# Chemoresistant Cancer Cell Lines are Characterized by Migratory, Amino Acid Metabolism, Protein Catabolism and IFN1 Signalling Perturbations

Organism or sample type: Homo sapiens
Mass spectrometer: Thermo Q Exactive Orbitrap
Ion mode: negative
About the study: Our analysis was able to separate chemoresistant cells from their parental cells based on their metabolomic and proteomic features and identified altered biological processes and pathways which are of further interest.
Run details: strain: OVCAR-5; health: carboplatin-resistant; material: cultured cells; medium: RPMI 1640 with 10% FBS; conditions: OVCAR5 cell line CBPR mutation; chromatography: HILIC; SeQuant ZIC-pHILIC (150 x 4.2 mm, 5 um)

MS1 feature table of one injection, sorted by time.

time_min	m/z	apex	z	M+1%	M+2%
14.82	265.0829	3.0e5	-	-	-
14.82	464.7609	2.4e5	-	-	-
14.84	214.8731	2.9e5	-	-	-
14.85	129.0555	2.2e6	-	-	-
14.85	382.7207	3.6e5	-	-	-
14.85	276.8359	2.5e5	-	-	-
14.85	192.8849	2.5e5	-	-	-
14.87	237.1259	1.3e6	-	-	-
14.87	205.0172	6.6e5	-	-	-
14.87	239.1230	5.5e5	-	-	-
14.87	274.9884	4.4e5	-	-	-
14.87	171.0664	3.2e5	-	-	-
14.87	246.0567	3.2e5	-	-	-
14.87	567.7790	3.1e5	-	-	-
14.88	134.8734	1.0e6	-	-	-
14.88	167.0435	7.2e5	-	-	-
14.90	577.7321	6.3e5	-	-	-
14.90	205.8865	4.9e5	-	-	-
14.90	623.7403	4.8e5	-	-	-
14.90	118.9691	4.6e5	-	-	-
14.90	594.8730	4.6e5	-	-	-
14.90	515.7786	4.1e5	-	-	-
14.90	118.9564	3.6e5	-	-	-
14.90	377.8802	3.3e5	-	-	-
14.91	203.0201	2.1e6	-	-	-
14.91	102.0558	1.9e6	-	-	-
14.91	532.9200	1.0e6	-	-	-
14.91	592.8760	8.0e5	-	-	-
14.91	260.9787	7.5e5	-	-	-
14.91	272.9912	6.2e5	-	-	-
14.91	461.8149	6.1e5	-	-	-
14.91	134.8511	4.6e5	-	-	-
14.91	262.9763	3.1e5	-	-	-
14.91	92.0673	2.4e5	-	-	-
14.93	337.0623	2.4e6	1	15	-
14.93	265.9784	1.7e6	-	-	-
14.93	321.9181	1.4e6	-	-	-
14.93	319.9212	1.4e6	-	-	-
14.93	323.9369	1.0e6	-	-	-
14.93	287.9390	7.1e5	-	-	-
